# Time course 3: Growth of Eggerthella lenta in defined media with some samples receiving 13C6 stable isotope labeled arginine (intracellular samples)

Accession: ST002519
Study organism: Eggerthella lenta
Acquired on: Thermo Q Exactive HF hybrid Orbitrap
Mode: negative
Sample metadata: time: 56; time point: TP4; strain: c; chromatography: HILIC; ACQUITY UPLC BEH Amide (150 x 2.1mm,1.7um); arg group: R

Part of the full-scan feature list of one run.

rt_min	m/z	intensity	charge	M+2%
2.21	103.920	4.8e4	-	-
2.21	173.008	1.7e4	-	-
2.21	277.184	1.1e4	-	-
2.22	316.943	1.3e4	-	-
2.23	188.949	1.5e4	-	-
2.23	297.869	1.1e4	-	-
2.24	146.969	1.4e4	-	-
2.25	267.848	3.8e4	-	-
2.25	214.935	2.8e4	-	-
2.25	343.022	2.3e4	-	-
2.25	146.941	2.1e4	-	-
2.25	203.093	1.6e4	-	-
2.25	210.867	1.3e4	-	-
2.25	178.051	1.2e4	-	-
2.25	240.856	1.1e4	-	-
2.25	486.767	1.1e4	-	-
2.27	197.890	1.5e5	-	-
2.27	386.842	6.3e4	-	-
2.27	199.887	4.8e4	-	-
2.27	92.929	3.4e4	-	-
2.27	351.868	1.8e4	-	-
2.27	277.877	1.3e4	-	-
2.27	337.862	1.2e4	-	-
2.28	129.056	1.6e5	-	-
2.28	275.880	2.9e4	-	-
2.28	229.874	2.6e4	-	-
2.28	348.859	2.5e4	-	-
2.28	231.870	1.9e4	-	-
2.28	190.919	1.7e4	-	-
2.28	155.897	1.6e4	-	-
2.28	498.784	1.5e4	-	-
2.28	199.028	1.3e4	-	-
2.28	185.082	1.3e4	-	-
2.30	146.906	2.6e4	-	-
2.30	142.929	1.3e4	-	-
2.32	145.070	1.5e4	-	-
2.32	165.001	1.3e4	-	-
2.32	110.025	1.3e4	-	-
2.32	335.862	1.3e4	-	-
2.33	98.949	5.4e4	-	-
2.33	91.020	5.1e4	-	-
2.33	113.008	3.4e4	-	-
2.33	326.830	1.6e4	-	-
2.33	188.888	1.2e4	-	-
2.33	404.847	1.2e4	-	-
2.33	390.838	1.2e4	-	-
2.33	82.954	1.1e4	-	-
2.34	169.018	1.3e5	1	-
2.34	257.819	1.1e5	-	-
2.34	297.954	5.0e4	-	-
2.34	259.816	3.5e4	-	-
2.34	263.890	2.0e4	-	-
2.34	174.016	1.6e4	-	-
2.34	190.939	1.5e4	-	-
2.34	260.946	1.4e4	-	-
2.34	139.873	1.3e4	-	-
2.36	100.934	1.6e5	-	-
2.36	112.017	5.2e4	-	-
2.36	258.951	3.4e4	-	-
2.36	212.945	1.4e4	-	-
2.36	251.948	1.3e4	-	-
2.36	212.979	1.1e4	-	-
2.36	210.884	1.1e4	-	-
2.37	256.950	5.6e4	-	-
2.37	212.133	2.7e4	-	-
2.37	408.824	1.7e4	-	-
2.37	174.926	1.5e4	-	-
2.37	208.919	1.4e4	-	-
2.37	231.918	1.4e4	-	-
2.37	452.864	1.2e4	-	-
2.38	174.088	1.7e4	-	-
2.38	484.791	1.3e4	-	-
2.38	223.908	1.2e4	-	-
2.39	190.882	2.6e4	-	-
2.39	146.907	1.9e4	-	-
2.39	187.816	1.3e4	-	-
2.39	215.005	1.2e4	-	-
2.39	168.999	1.2e4	-	-
2.39	118.927	1.1e4	-	-
2.39	217.108	1.1e4	-	-
2.40	350.868	1.9e4	-	-
2.40	298.943	1.9e4	-	-
2.40	274.986	1.7e4	-	-
2.40	214.868	1.3e4	-	-
2.40	102.934	1.3e4	-	-
2.40	482.790	1.3e4	-	-
2.40	187.929	1.3e4	-	-
2.40	276.018	1.1e4	-	-
2.41	206.082	1.6e4	-	-
2.43	128.018	2.9e4	-	-
2.43	183.033	2.1e4	-	-
2.43	143.952	1.4e4	-	-
2.43	300.920	1.3e4	-	-
2.43	142.944	1.2e4	-	-
2.43	65.014	1.1e4	-	-
2.44	91.019	5.2e4	-	-
2.44	61.997	4.1e4	-	-
2.44	112.991	1.5e4	-	-
2.44	240.856	1.1e4	-	-
2.46	147.066	1.5e4	-	-
